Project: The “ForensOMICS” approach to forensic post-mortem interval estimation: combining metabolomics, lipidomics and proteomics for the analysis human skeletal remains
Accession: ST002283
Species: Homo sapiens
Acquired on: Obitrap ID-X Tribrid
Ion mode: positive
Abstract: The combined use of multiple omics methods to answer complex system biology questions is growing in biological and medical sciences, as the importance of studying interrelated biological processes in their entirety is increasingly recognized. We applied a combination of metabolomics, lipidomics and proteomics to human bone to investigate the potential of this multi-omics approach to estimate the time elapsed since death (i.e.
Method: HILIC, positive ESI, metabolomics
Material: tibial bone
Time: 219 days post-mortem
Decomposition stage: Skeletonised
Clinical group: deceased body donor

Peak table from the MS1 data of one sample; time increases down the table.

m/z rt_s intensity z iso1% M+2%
103.955 174 6.0e4 - - -
174.185 174 5.7e4 - - -
175.122 175 3.2e5 - - -
129.138 175 2.9e5 - - -
886.551 175 2.4e5 - - -
399.358 175 1.7e5 - - -
570.456 175 9.4e4 - - -
352.251 175 6.0e4 - - -
423.274 176 2.2e5 - - -
327.227 176 1.7e5 1 30 -
151.086 176 1.4e5 - - -
177.138 176 1.1e5 - - -
142.086 176 1.1e5 - - -
162.127 176 1.1e5 - - -
636.778 176 1.1e5 - - -
275.174 176 9.3e4 - - -
506.391 176 8.7e4 - - -
242.149 176 8.4e4 - - -
367.269 176 8.4e4 - - -
186.221 176 3.9e4 - - -
139.086 176 1.7e5 - - -
384.295 176 9.2e4 - - -
168.065 177 4.6e4 - - -
124.039 177 2.7e5 - - -
226.122 178 2.4e5 - - -
655.747 178 2.2e5 - - -
220.117 178 2.1e5 - - -
951.587 178 2.0e5 2 107 -
756.532 178 1.7e5 - - -
166.086 178 1.6e5 - - -
973.600 178 1.4e5 - - -
469.360 178 1.3e5 - - -
252.095 178 1.3e5 - - -
230.113 178 1.3e5 - - -
173.107 178 1.3e5 - - -
721.505 178 1.3e5 - - -
508.456 178 1.2e5 - - -
836.586 178 1.1e5 - - -
155.081 178 1.0e5 - - -
445.789 178 1.0e5 - - -
